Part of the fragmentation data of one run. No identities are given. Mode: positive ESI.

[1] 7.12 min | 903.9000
312.2976|5
311.2939|10
271.3184|19
270.3151|100
201.2404|3
200.2371|23

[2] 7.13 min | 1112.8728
1112.8760|3
312.2973|23
311.2939|99
309.2784|4
284.2661|19
283.2627|100
95.0858|4
89.0601|4

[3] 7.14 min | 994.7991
994.8066|6
326.2771|8
325.3098|4
325.2736|36
312.2973|21
311.2940|100
298.2817|19
297.2782|92
284.2664|10
283.2628|48
95.0841|5
89.0584|3
81.0688|5

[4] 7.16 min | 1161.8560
1161.8563|100
906.6314|1
905.6213|2
878.6030|1
877.5860|1
313.3064|1
312.2967|2
311.2943|2
309.2781|3
285.2731|1
284.2658|2
283.2632|2
117.0922|1
95.0868|1
89.0610|1
87.0452|1
81.0711|1

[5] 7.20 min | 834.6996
834.7057|4
311.2939|24
310.2817|12
309.2783|56
297.2781|13
284.2665|4
283.2628|20
281.2474|8
270.3152|4
269.2473|6
201.2404|23
200.2370|100
133.0859|4
89.0601|10
85.1018|4

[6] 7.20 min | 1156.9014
312.2971|18
311.2939|93
284.2659|17
283.2627|100
95.0859|3
89.0601|3

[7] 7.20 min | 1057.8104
1057.8086|100
774.5393|2
773.5374|3
313.3004|1
312.2967|2
311.2941|1
200.2370|4
98.9855|1
95.0869|1
89.0609|1
81.0711|1

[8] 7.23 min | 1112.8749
312.2971|20
311.2938|96
284.2660|19
283.2627|100
89.0601|3

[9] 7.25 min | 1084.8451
312.2971|4
311.2940|19
284.2662|18
283.2629|100
255.2315|19

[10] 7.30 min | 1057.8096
1057.8090|100
774.5402|1
773.5370|3
313.3007|1
312.2968|1
311.2947|1
200.2371|1

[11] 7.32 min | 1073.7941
1073.8029|100
604.5378|5
603.5338|11
339.2891|6
98.9846|64
95.0860|2
81.0704|2

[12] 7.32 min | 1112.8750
1112.8743|3
312.2971|19
311.2939|94
284.2660|18
283.2627|100

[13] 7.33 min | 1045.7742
1045.7747|100
1043.7760|1
790.5363|1
789.5304|3
613.4914|1
480.3353|1
479.3314|1
284.2665|1
283.2636|1
98.9845|2

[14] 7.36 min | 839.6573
839.6579|100
569.4095|1
98.9853|1
89.0605|1

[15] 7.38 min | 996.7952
312.2975|4
311.2939|20
284.2662|18
283.2628|100
255.2315|11

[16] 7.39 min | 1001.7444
1001.7475|100
746.5100|1
745.5051|2
270.3147|1
100.9899|1
98.9845|17

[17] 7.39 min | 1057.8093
1057.8090|100
774.5399|2
773.5371|4
311.2929|1

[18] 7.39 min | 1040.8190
1040.8206|4
312.2971|10
311.2938|34
298.2812|5
297.2782|8
284.2660|19
283.2627|100
256.2349|4
255.2314|27

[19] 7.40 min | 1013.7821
1013.7827|100
730.5266|1
729.5109|3
312.3009|1
173.1561|1
117.0926|1
95.0867|1
87.0452|1
81.0713|1

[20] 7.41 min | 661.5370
661.5370|100
379.2802|3
340.2964|1
339.2881|3
324.2625|1
323.2546|5
311.2985|2
264.2711|1
228.2684|5
200.2370|12
121.1025|1
95.0868|1
89.0607|1
83.0869|1
81.0709|1

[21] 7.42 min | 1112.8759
312.2971|20
311.2939|97
284.2660|19
283.2627|100
89.0601|3

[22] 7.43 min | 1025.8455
312.2973|5
311.2938|16
310.2817|3
309.2783|8
284.2661|5
283.2628|16
98.9845|100

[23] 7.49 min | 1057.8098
1057.8090|100
774.5409|1
773.5389|2
312.3033|1
311.2948|1
98.9846|1

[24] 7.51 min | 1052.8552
312.2972|21
311.2939|100
98.9845|15

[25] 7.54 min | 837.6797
837.6783|100
554.4090|1
553.4080|2
200.2398|1
117.0925|1
115.0769|1

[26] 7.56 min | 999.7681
999.7660|100
729.5256|1
312.2976|2
311.2939|3
309.2838|2
285.2738|1
284.2661|3
283.2628|4
255.2358|1
121.1026|1
98.9846|33
95.0869|1
89.0612|1
81.0712|1

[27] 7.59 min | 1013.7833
1013.7830|100
730.5162|1
729.5093|2
313.2998|1
312.2971|1
311.2948|1

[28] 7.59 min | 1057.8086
1057.8079|100
774.5521|1
773.5441|2
312.3022|1
311.2970|1
121.1026|1
98.9845|5
95.0866|1
93.0710|1
91.0555|1
89.0608|1
87.0452|1
81.0711|1
79.0552|1

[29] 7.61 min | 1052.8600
538.3969|3
537.3946|6
312.2973|22
311.2940|100
283.2628|6
98.9846|76

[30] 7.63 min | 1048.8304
613.4785|3
311.2934|11
310.2816|21
309.2783|100
283.2627|10
95.0860|4
83.0860|3
81.0704|4

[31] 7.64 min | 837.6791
837.6781|100
554.4095|1
553.4067|2
117.0912|1
115.0757|1

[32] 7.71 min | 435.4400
270.3151|13
201.2404|13
200.2370|100
98.9845|38

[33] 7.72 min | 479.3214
479.3231|100
312.1383|2
311.1353|12
270.3144|1
244.2257|1
243.2874|5
242.2838|13
216.9226|1
200.2373|2
142.9480|3
124.9376|26
98.9845|3
90.9771|2
80.9484|2

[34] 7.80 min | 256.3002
256.2996|100
251.9233|1
250.9380|3
232.9276|4
222.9434|1
220.9058|1
204.9328|2
194.9468|1
186.2215|1
176.9382|2
158.9276|1
145.1781|1
144.1746|13
84.9602|3

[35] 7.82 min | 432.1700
432.1679|100
393.1394|22
392.1504|14
391.1403|61
352.1187|10
350.1147|36
347.1881|20
334.0895|13
333.0919|8
329.1774|25
311.0891|7
310.8513|13
309.0874|29
295.0593|11
293.0568|35
282.8879|15
270.0603|30
269.0697|12
268.0614|90
264.8724|18
252.0345|14
236.0026|5
227.0387|12
226.8967|11
133.0859|17
89.0603|22
86.0978|20
84.0821|14

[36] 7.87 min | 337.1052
337.1042|100
335.1661|9
315.8853|9
314.8606|8
313.2101|6
296.1553|27
292.8748|21
290.8773|32
274.8636|19
273.8716|6
272.8717|27
250.9423|5
248.8843|9
246.8881|13
230.8780|5
228.8803|5
213.1134|8
200.8851|5
189.0055|14
185.0137|5
174.9904|7
164.9481|10
149.0710|30
136.9531|7
118.9427|7
95.0869|5
90.9492|5
81.0711|5

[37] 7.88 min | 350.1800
347.1923|4
341.1463|4
340.8441|5
329.1758|10
328.1652|22
327.1610|100
325.1522|11
322.9277|7
318.8611|4
311.1564|9
310.1533|13
309.1506|67
308.1440|9
307.1357|43
305.1251|11
300.8493|4
268.0657|8
250.9418|9
232.9316|10
203.0240|8
189.0082|12
185.0121|6
174.9919|8
149.0609|4
129.1035|4
86.0975|4
84.9610|14
84.0818|7

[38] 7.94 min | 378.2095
357.2037|5
356.1960|29
355.1926|100
355.1505|5
353.1840|9
339.1898|6
338.1853|20
337.1818|72
336.1758|16
335.1667|48
334.1600|4
333.1571|10
257.0881|4
255.0715|5
250.9429|11
248.9044|3
232.9281|12
203.0235|3
192.9132|3
189.0058|6
174.9924|4
90.9491|4
84.9602|7

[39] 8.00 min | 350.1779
347.1940|7
329.1815|8
328.1644|18
327.1613|100
325.1515|11
310.1542|14
309.1507|58
308.1439|9
307.1352|40
305.1231|4
203.0241|3
149.0615|8

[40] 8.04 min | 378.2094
357.2046|4
356.1958|29
355.1925|100
353.1767|11
339.1903|4
338.1846|19
337.1816|74
336.1690|12
335.1664|46
333.1567|13
331.1398|4
257.0879|5
250.9382|6
237.0605|4
232.9318|5
189.0084|5

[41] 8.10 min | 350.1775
347.1905|4
329.1810|13
328.1707|28
327.1613|100
325.1509|14
310.1596|17
309.1505|64
308.1432|10
307.1351|42
305.1240|11
189.0072|4
149.0613|5
89.0605|3

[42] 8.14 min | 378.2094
357.2019|4
356.1955|26
355.1923|100
353.1835|9
339.1901|4
338.1843|16
337.1817|71
336.1761|12
335.1660|45
333.1561|14
331.1404|5
189.0081|4
90.9491|4

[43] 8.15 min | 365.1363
365.1358|100
357.2355|5
339.2195|42
338.8050|4
338.2107|5
337.2099|16
337.1721|4
321.2144|8
320.1638|5
319.1956|5
319.1619|30
310.8499|5
302.1526|5
301.1458|29
299.1332|7
292.7805|4
281.1215|7
279.1068|6
266.9133|4
220.9379|4
173.9669|4
90.9780|21
89.0613|4

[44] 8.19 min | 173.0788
173.0784|85
169.9514|5
167.9742|7
167.9511|10
151.9397|39
150.0140|52
149.9633|14
149.9403|100
148.9769|26
140.9529|5
133.9288|9
132.0037|6
131.9747|9
131.9509|6
131.9297|28
130.9665|11
128.1450|5
125.9637|7
122.0194|24
119.9525|5
113.9652|8
108.9152|5
107.9518|5
102.9497|5
99.0046|6
92.9017|9
90.9037|36
87.0454|5

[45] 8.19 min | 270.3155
270.3151|100
266.9112|15
264.8962|1
248.9003|20
248.8783|2
246.8867|3
238.9199|10
230.8938|2
220.9053|10
217.1974|1
210.9209|15
202.8975|1
195.1398|1
192.9104|21
190.9175|1
187.2270|1
186.2215|8
174.9000|7
123.1182|1
121.1026|1
109.1020|1
102.9716|3
102.1288|1
97.1022|1
95.0859|3
85.1026|1
84.9611|14
81.0712|2

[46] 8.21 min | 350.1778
347.1914|3
329.1817|12
328.1700|27
327.1608|100
325.1506|5
310.1591|12
309.1505|64
308.1418|9
307.1354|39
305.1216|5
149.0610|5
90.9775|5
90.9488|4
89.0610|3

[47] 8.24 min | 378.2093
357.2065|4
356.1952|24
355.1927|100
353.1784|11
338.1845|19
337.1815|74
336.1694|12
335.1664|39
333.1567|11
255.0703|4

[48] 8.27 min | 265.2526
265.2521|100
248.9019|9
248.2449|12
247.2416|45
243.8930|7
242.8894|10
226.8937|19
208.8827|14
206.1172|12
177.1664|9
163.1479|11
151.1501|8
149.1325|17
137.1340|8
136.0757|16
135.1168|30
123.1170|14
121.1027|29
111.1172|14
109.1014|31
107.0858|15
97.1015|40
97.0662|11
95.0859|52
93.0703|16
83.0869|38
81.0704|38
79.0556|8

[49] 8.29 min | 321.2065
299.1306|100
281.1237|44
277.0974|20
107.0877|9
95.0864|12

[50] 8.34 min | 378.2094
357.2022|3
356.1962|26
355.1926|100
353.1768|8
338.1855|17
337.1816|68
336.1693|12
335.1664|38
333.1569|9
255.0711|3

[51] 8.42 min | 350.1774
347.1926|11
329.1760|18
328.1637|17
327.1611|100
325.1501|11
311.1620|3
310.1590|17
309.1564|60
308.1430|12
307.1354|35
149.0612|4
90.9486|4
84.9610|4

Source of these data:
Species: Homo sapiens
MS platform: Q Exactive
Preparation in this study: Dry skin swabs extracted and analysed by LC-MS on a Q Exactive; injection and extraction blanks included.
Material: skin swab, left hip (dry swab)
Time: 12 days since placement
Clinical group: post rupture
Project: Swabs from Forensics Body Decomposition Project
